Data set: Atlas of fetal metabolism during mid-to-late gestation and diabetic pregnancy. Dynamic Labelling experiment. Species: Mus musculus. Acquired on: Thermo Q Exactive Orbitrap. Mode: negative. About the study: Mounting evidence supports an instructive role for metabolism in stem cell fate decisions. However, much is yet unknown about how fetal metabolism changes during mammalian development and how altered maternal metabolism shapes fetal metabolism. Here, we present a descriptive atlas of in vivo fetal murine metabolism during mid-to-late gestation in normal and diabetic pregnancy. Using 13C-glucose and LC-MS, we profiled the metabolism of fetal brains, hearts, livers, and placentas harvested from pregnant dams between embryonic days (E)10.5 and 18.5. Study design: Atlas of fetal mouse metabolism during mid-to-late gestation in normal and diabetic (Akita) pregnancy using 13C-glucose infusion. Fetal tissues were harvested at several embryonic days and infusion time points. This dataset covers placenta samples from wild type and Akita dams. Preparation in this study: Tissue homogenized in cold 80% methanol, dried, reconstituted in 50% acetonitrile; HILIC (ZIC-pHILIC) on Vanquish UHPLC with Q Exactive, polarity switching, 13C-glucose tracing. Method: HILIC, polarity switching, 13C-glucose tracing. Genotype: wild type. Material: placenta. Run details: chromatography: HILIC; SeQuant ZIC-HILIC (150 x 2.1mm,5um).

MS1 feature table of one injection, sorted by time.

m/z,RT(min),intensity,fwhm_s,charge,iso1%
396.8349,13.17,1.1e4,77,-,-
114.9568,13.17,9.2e3,77,-,-
288.9084,13.22,3.0e4,54,-,-
176.9281,13.22,2.0e4,222,-,-
498.8306,13.22,1.3e4,107,-,-
108.0442,13.22,9.1e3,50,-,-
419.8579,13.22,8.9e3,20,-,-
298.9128,13.28,8.2e4,242,-,-
209.9333,13.28,1.2e4,44,-,-
287.9111,13.28,1.0e4,40,-,-
268.9009,13.28,9.6e3,47,-,-
154.0497,13.28,8.9e3,61,-,-
461.0613,13.28,8.7e3,50,-,-
134.8933,13.34,2.3e4,50,-,-
398.8719,13.34,2.1e4,149,-,-
313.9304,13.34,1.6e4,135,-,-
328.1678,13.34,1.1e4,54,-,-
136.9476,13.34,9.2e3,94,-,-
393.8616,13.40,1.5e4,129,-,-
282.8995,13.40,8.7e3,51,-,-
208.9336,13.45,1.0e5,60,-,-
219.9390,13.45,2.2e4,242,-,-
246.0565,13.45,2.0e4,51,-,-
250.0360,13.45,1.5e4,235,-,-
379.0494,13.45,1.2e4,28,-,-
394.8592,13.45,1.0e4,44,-,-
196.0640,13.45,9.1e3,47,-,-
417.1789,13.51,1.5e4,60,-,-
347.9868,13.51,1.3e4,117,-,-
277.1440,13.51,8.6e3,53,-,-
327.9844,13.57,2.3e4,146,-,-
412.8617,13.57,1.3e4,103,-,-
496.8364,13.57,1.2e4,110,-,-
322.8841,13.57,9.5e3,117,-,-
134.9718,13.62,7.8e4,169,-,-
300.9026,13.62,1.1e4,100,-,-
507.9616,13.62,9.6e3,103,-,-
315.8845,13.68,2.7e4,126,-,-
330.9208,13.68,2.3e4,165,-,-
125.8989,13.68,1.2e4,70,-,-
184.0605,13.68,9.3e3,41,-,-
418.8299,13.68,8.7e3,24,-,-
206.0458,13.74,1.2e5,248,-,-
320.8948,13.74,7.9e4,166,-,-
374.8521,13.74,1.3e4,117,-,-
144.0653,13.74,9.8e3,87,-,-
160.9683,13.79,1.1e4,80,-,-
430.8725,13.79,9.4e3,34,-,-
186.9323,13.79,9.0e3,41,-,-
200.9502,13.79,8.4e3,30,-,-
328.9243,13.85,2.3e5,206,-,-
314.8853,13.85,1.6e5,139,-,-
232.9359,13.85,5.4e4,202,-,-
166.0605,13.85,2.2e4,130,-,-
172.9646,13.85,1.4e4,56,-,-
154.9526,13.85,1.1e4,50,-,-
290.0287,13.90,4.6e4,182,-,-
153.0908,13.90,8.8e3,47,-,-
518.8178,13.90,8.6e3,37,-,-
103.0024,13.90,8.5e3,94,-,-
250.9470,13.96,1.6e5,168,-,-
172.9689,13.96,7.1e4,215,-,-
332.8958,13.96,2.5e4,143,-,-
221.9351,13.96,1.0e4,113,-,-
307.1658,13.96,9.3e3,57,-,-
419.8576,13.96,9.3e3,53,-,-
215.0462,14.02,8.4e4,248,-,-
414.8442,14.02,6.3e4,133,1,21
329.9237,14.02,3.6e4,162,-,-
252.9440,14.02,1.4e4,149,-,-
274.9245,14.02,1.4e4,123,-,-
430.8176,14.02,1.3e4,107,-,-
120.0442,14.02,1.0e4,84,-,-
116.0785,14.02,9.9e3,124,-,-
392.8623,14.07,5.6e4,172,-,-
330.8590,14.07,1.4e4,146,-,-
452.8001,14.07,1.3e4,107,-,-
447.9950,14.07,1.2e4,103,-,-
158.0810,14.07,1.0e4,143,-,-
181.0607,14.07,1.0e4,46,-,-
492.7925,14.07,9.8e3,57,-,-
336.9847,14.07,9.1e3,71,-,-
296.8752,14.13,2.2e4,222,-,-
392.8340,14.13,2.0e4,113,-,-
321.8945,14.13,1.8e4,152,-,-
184.1080,14.13,1.0e4,143,-,-
231.0412,14.13,9.7e3,50,-,-
436.8262,14.18,4.7e4,120,-,-
337.8664,14.18,1.7e4,110,-,-
370.8513,14.18,1.5e4,113,-,-
547.9539,14.18,1.4e4,110,-,-
262.9188,14.18,1.3e4,120,-,-
100.0391,14.18,9.0e3,33,-,-
176.9405,14.23,3.6e4,127,-,-
251.9465,14.23,1.9e4,159,-,-
377.8590,14.23,1.5e4,107,-,-
454.8368,14.23,1.4e4,113,-,-
352.8410,14.23,1.4e4,110,-,-
125.0959,14.23,1.2e4,222,-,-
150.0006,14.23,9.9e3,56,-,-
